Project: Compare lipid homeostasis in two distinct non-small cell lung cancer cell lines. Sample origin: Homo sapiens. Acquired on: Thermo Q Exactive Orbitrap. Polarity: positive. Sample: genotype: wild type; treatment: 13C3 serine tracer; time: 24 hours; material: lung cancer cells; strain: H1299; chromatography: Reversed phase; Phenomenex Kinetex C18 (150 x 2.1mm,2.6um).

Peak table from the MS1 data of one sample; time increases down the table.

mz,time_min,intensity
912.7893,15.74,4.0e5
896.7558,15.74,1.9e5
572.5612,15.75,1.8e6
695.5585,15.75,2.4e5
577.5172,15.75,1.6e6
690.6031,15.75,1.4e6
910.8441,15.75,1.4e6
924.8935,15.75,7.4e5
705.6367,15.75,3.7e5
850.6299,15.75,3.5e5
852.7827,15.75,3.4e5
549.4878,15.75,3.1e5
706.6704,15.75,2.8e5
780.6263,15.75,2.3e5
673.5764,15.75,2.2e5
911.8475,15.76,1.4e6
925.8965,15.76,8.1e5
855.7318,15.76,7.1e5
869.7001,15.76,5.2e5
810.6377,15.76,3.0e5
921.8188,15.76,2.0e5
631.5661,15.77,9.2e5
907.7736,15.77,8.1e5
867.6645,15.77,3.7e5
847.6756,15.77,3.1e5
913.7933,15.77,2.3e5
918.8106,15.78,2.7e5
924.8286,15.78,2.2e5
653.5486,15.78,1.8e5
931.9147,15.79,6.1e5
876.6475,15.79,1.9e5
852.6837,15.80,1.6e6
826.7137,15.80,9.6e5
866.6610,15.80,8.2e5
808.7029,15.80,3.6e5
886.7867,15.80,2.1e5
850.7014,15.80,2.1e5
879.7848,15.82,1.7e5
870.7386,15.83,1.1e6
634.6133,15.83,7.2e5
670.5769,15.83,3.2e5
674.6446,15.83,2.8e5
661.5167,15.83,2.5e5
871.7432,15.84,1.0e6
623.5608,15.84,8.2e5
842.7077,15.84,1.8e5
910.7834,15.85,7.2e5
655.5661,15.85,5.2e5
676.6613,15.85,4.7e5
624.6289,15.85,4.0e5
656.6337,15.85,2.6e5
900.6835,15.85,2.4e5
927.7408,15.85,2.1e5
790.6686,15.87,1.9e5
632.6350,15.87,1.8e5
919.8139,15.88,2.3e5
822.6741,15.88,1.5e6
754.6921,15.88,3.4e5
824.6807,15.88,2.5e5
878.7816,15.88,2.4e5
889.7976,15.88,1.8e5
698.6655,15.89,3.7e5
668.6556,15.90,5.3e5
589.5554,15.90,2.0e5
608.5701,15.90,1.8e5
823.6774,15.91,8.1e5
874.6300,15.91,5.3e5
648.5931,15.93,4.6e5
607.5671,15.93,2.4e5
950.6354,15.93,1.9e5
892.6775,15.94,1.5e6
928.8230,15.94,1.8e5
652.6514,15.95,1.3e6
651.6486,15.95,6.1e5
666.6393,15.95,5.5e5
924.7927,15.95,5.4e5
854.6999,15.95,3.6e5
688.6216,15.95,1.8e5
872.7706,15.95,6.2e5
674.6306,15.95,2.1e5
846.2940,15.96,8.2e5
816.6847,15.96,4.1e5
650.6464,15.96,3.5e5
878.6654,15.97,7.3e5
1352.3738,15.97,5.9e5
918.6945,15.97,5.8e5
657.6032,15.97,2.9e5
929.8269,15.97,2.0e5
819.7237,15.98,5.0e5
818.7210,15.98,4.9e5
646.5770,15.98,3.6e5
926.8179,15.99,3.8e5
817.6881,15.99,1.9e5
636.6292,16.00,1.2e6
618.6185,16.00,9.4e5
671.5587,16.00,9.3e5
717.6224,16.00,6.2e5
620.6251,16.00,4.8e5
692.6338,16.00,2.6e5
649.5769,16.00,2.3e5
1393.9162,16.00,1.9e5
679.5639,16.01,5.0e5
1351.3752,16.01,4.9e5
638.6358,16.01,4.5e5
675.6119,16.01,4.4e5
1350.3741,16.01,3.7e5
639.5713,16.01,3.1e5
1371.9347,16.01,2.3e5
820.7268,16.01,2.1e5
1355.3713,16.01,2.0e5
944.7112,16.02,1.3e6
672.5927,16.02,8.1e5
742.6501,16.02,3.1e5
658.6095,16.02,2.4e5
1000.8029,16.02,2.2e5
716.6190,16.02,1.2e6
908.7766,16.02,5.3e5
911.7859,16.02,4.9e5
904.7168,16.02,3.1e5
721.5737,16.02,2.4e5
841.8014,16.02,2.0e5
831.7669,16.02,1.8e5
829.7167,16.03,6.4e5
551.5401,16.03,3.6e5
699.5938,16.03,2.3e5
548.5403,16.04,5.1e5
664.6515,16.06,2.8e5
569.5506,16.06,2.6e5
869.7973,16.07,4.6e5
662.6447,16.07,3.0e5
646.6410,16.07,2.6e5
663.6482,16.07,2.6e5
645.6380,16.07,2.3e5
894.6962,16.08,1.4e6
946.7267,16.08,9.2e5
644.6342,16.08,2.6e5
948.7330,16.08,2.1e5
624.5927,16.08,2.0e5
652.6241,16.09,2.2e5
916.6773,16.09,1.9e5
867.7861,16.10,1.7e6
866.7815,16.10,1.7e6
927.8212,16.10,2.8e5
947.7302,16.11,5.7e5
786.6380,16.11,4.9e5
817.6526,16.11,2.0e5
972.9004,16.12,2.8e5
549.5604,16.12,2.3e5
976.9139,16.12,2.0e5
899.7902,16.13,6.0e5
816.6486,16.13,2.3e5
818.6546,16.13,1.9e5
643.5877,16.14,1.8e5
942.6926,16.15,5.2e5
683.5976,16.16,2.8e5
628.5876,16.16,1.9e5
793.7101,16.16,1.9e5
966.8802,16.18,6.3e5
971.8971,16.18,4.2e5
593.5506,16.18,2.6e5
674.6083,16.19,1.4e6
956.8466,16.19,7.2e5
792.7034,16.19,5.3e5
720.6866,16.19,3.5e5
837.8107,16.19,2.6e5
842.6639,16.20,1.8e5
967.8837,16.21,9.3e5
961.8634,16.21,4.1e5
573.4876,16.21,2.2e5
977.9170,16.21,1.9e5
974.9071,16.21,1.9e5
953.8369,16.22,1.5e6
788.7482,16.22,1.1e6
957.8501,16.22,9.8e5
742.6348,16.22,4.6e5
1397.9501,16.22,3.1e5
665.5695,16.22,2.1e5
975.9105,16.22,2.1e5
979.9239,16.22,1.8e5
984.8862,16.22,1.7e5
1419.9309,16.22,2.0e5
812.6537,16.23,2.6e5
881.7201,16.23,1.9e5
791.6973,16.24,1.7e6
540.5035,16.24,5.1e5
822.7187,16.24,3.6e5
789.7519,16.24,1.8e5
784.7337,16.25,1.3e6
840.7292,16.25,1.0e6
958.8535,16.25,6.0e5
862.7109,16.25,4.5e5
806.6688,16.25,3.4e5
965.8768,16.26,9.2e5
963.8705,16.26,6.4e5
858.6951,16.27,5.8e5
836.8071,16.27,4.4e5
541.5069,16.27,2.1e5
692.6189,16.27,2.0e5
815.7504,16.27,1.8e5
955.8435,16.28,1.2e6
880.7161,16.28,3.4e5
996.7423,16.28,3.3e5
854.6651,16.28,2.1e5
965.9660,16.28,1.8e5
654.6034,16.29,2.7e5
648.6291,16.30,1.2e6
972.7422,16.30,8.4e5
954.8405,16.30,8.0e5
828.6850,16.30,5.4e5
980.2789,16.31,9.9e5
962.8670,16.31,4.2e5
621.6293,16.31,3.5e5
957.7887,16.31,2.1e5
690.6760,16.31,1.9e5
619.5662,16.31,1.8e5
896.7549,16.33,2.5e5
982.8805,16.34,6.5e5
712.6817,16.34,4.4e5
1061.8097,16.34,2.6e5
948.9094,16.34,2.3e5
638.6447,16.35,2.0e5
1347.9349,16.35,1.8e5
897.7590,16.37,2.1e5
953.9260,16.38,2.2e5
886.7173,16.38,1.8e5
949.9126,16.39,3.2e5
826.6664,16.39,2.0e5
884.7106,16.41,1.1e6
836.7706,16.41,7.7e5
682.6709,16.41,3.0e5
906.8486,16.42,1.3e6
832.7064,16.42,5.4e5
852.6821,16.42,3.8e5
933.8590,16.42,3.6e5
936.8694,16.42,2.4e5
945.8992,16.42,2.1e5
963.9594,16.42,1.9e5
875.8339,16.43,2.6e5
950.9160,16.43,2.5e5
946.9024,16.44,1.8e5
907.8522,16.47,8.2e5
619.6152,16.47,5.0e5
811.7582,16.47,4.7e5
1423.9653,16.47,2.4e5
680.6188,16.47,1.8e5
672.6263,16.48,1.8e6
624.5708,16.48,5.9e5
744.5923,16.48,2.6e5
934.8618,16.48,2.4e5
620.6187,16.50,2.0e5
810.7549,16.50,9.1e5
547.4720,16.50,3.2e5
951.9196,16.50,2.9e5
947.9061,16.50,2.8e5
883.8648,16.50,1.7e5
935.8653,16.51,3.4e5
556.5299,16.54,8.1e5
881.7478,16.54,4.0e5
922.7265,16.56,1.1e6
678.6669,16.56,9.4e5
660.6561,16.56,7.0e5
843.7313,16.56,6.6e5
1373.9499,16.56,5.2e5
1395.9314,16.56,3.6e5
895.7159,16.56,2.8e5
908.8565,16.56,2.7e5
1390.9763,16.56,2.1e5
880.7445,16.57,1.3e6
605.5481,16.57,1.3e6
676.6603,16.57,7.1e5
677.6636,16.57,5.8e5
658.6494,16.57,5.7e5
659.6529,16.57,4.8e5
879.8514,16.57,3.4e5
700.6494,16.57,1.9e5
699.6488,16.57,1.8e5
656.5824,16.57,1.1e6
881.8581,16.57,2.8e5
852.6461,16.60,5.5e5
856.7160,16.62,1.1e6
894.8063,16.62,4.4e5
537.5353,16.62,1.8e5
676.6241,16.63,3.0e5
681.5792,16.63,2.6e5
659.5974,16.64,1.2e6
931.8525,16.64,8.1e5
934.7263,16.64,1.8e5
892.7971,16.64,9.6e5
893.8012,16.64,9.0e5
718.6346,16.64,6.6e5
674.6083,16.64,1.8e5
858.6865,16.67,8.5e5
856.6806,16.67,7.1e5
932.8558,16.67,3.9e5
877.8446,16.67,3.7e5
648.5619,16.68,3.0e5
1013.9307,16.68,2.6e5
847.6988,16.69,1.0e6
1000.8027,16.69,4.7e5
647.5586,16.70,7.1e5
1012.9276,16.70,3.5e5
868.6780,16.70,2.0e5
930.8491,16.71,1.3e6
948.8021,16.71,1.1e6
609.5820,16.71,7.7e5
980.8646,16.71,6.8e5
591.5712,16.71,5.4e5
1030.9878,16.71,3.8e5
878.8484,16.71,2.9e5
873.8321,16.71,2.3e5
631.5637,16.71,2.1e5
796.6667,16.72,2.1e5
920.3120,16.73,3.7e5
869.8182,16.73,3.1e5
866.8092,16.77,4.0e5
768.7078,16.77,3.3e5
634.6512,16.77,2.0e5
583.5661,16.77,1.6e6
600.5927,16.77,1.1e6
780.7079,16.77,3.2e5
880.8545,16.77,2.2e5
1399.9660,16.78,1.1e6
605.5482,16.78,7.0e5
573.4878,16.78,4.7e5
547.4721,16.78,3.1e5
647.4589,16.79,1.3e6
867.8123,16.79,7.2e5
1421.9474,16.79,6.5e5
880.7159,16.79,4.6e5
1416.9927,16.79,4.2e5
1443.9294,16.79,2.0e5
620.5765,16.79,1.9e5
769.7110,16.80,1.7e5
668.6188,16.81,1.3e6
749.6913,16.81,3.6e5
750.6946,16.81,2.8e5
633.5817,16.82,7.9e5
673.5741,16.83,3.5e5
704.6916,16.83,2.4e5
894.6928,16.84,6.5e5
875.7215,16.84,1.9e5
746.6812,16.85,1.1e6
676.6238,16.85,5.5e5
744.6502,16.85,2.8e5
654.6670,16.87,8.2e5
652.6607,16.87,5.5e5
653.6639,16.87,5.2e5
895.6959,16.87,3.4e5
880.6802,16.87,2.6e5
906.7318,16.87,2.5e5
998.7583,16.87,1.8e5
572.5247,16.88,1.7e5
696.6865,16.89,4.5e5
920.7083,16.91,1.1e6
697.6898,16.91,2.1e5
626.6081,16.92,2.6e5
660.6142,16.96,1.4e6
769.6743,16.96,4.1e5
946.7262,17.00,5.9e5
682.5978,17.00,2.5e5
1471.9606,17.00,2.1e5
925.8052,17.01,1.3e6
1449.9752,17.01,4.9e5
664.6601,17.01,2.8e5
602.5223,17.01,2.4e5
665.6635,17.01,2.4e5
646.6494,17.02,2.7e5
666.6667,17.02,2.5e5
648.6562,17.02,2.0e5
647.6530,17.02,1.9e5
972.7417,17.02,1.8e5
694.6344,17.04,1.2e6
699.5900,17.04,2.5e5
660.6012,17.04,1.8e5
1447.9630,17.05,7.2e5
1425.9811,17.05,1.1e6
975.7614,17.05,6.4e5
573.4877,17.05,5.0e5
1443.0076,17.05,4.7e5
685.6130,17.05,4.0e5
568.5348,17.05,3.5e5
862.7313,17.05,3.2e5
599.5034,17.05,2.8e5
1469.9447,17.05,1.8e5
659.5973,17.06,4.9e5
974.7581,17.09,9.9e5
1054.2980,17.09,7.3e5
1096.8907,17.10,2.2e5
976.7649,17.10,2.0e5
806.7237,17.11,2.3e5
863.7349,17.11,1.8e5
840.7966,17.11,1.1e6
944.7087,17.11,2.1e5
685.6344,17.12,2.2e5
991.8928,17.12,1.8e5
680.6553,17.16,1.8e5
918.8132,17.19,3.8e5
549.4879,17.19,2.0e5
730.6492,17.20,4.4e5
995.9062,17.20,1.9e5
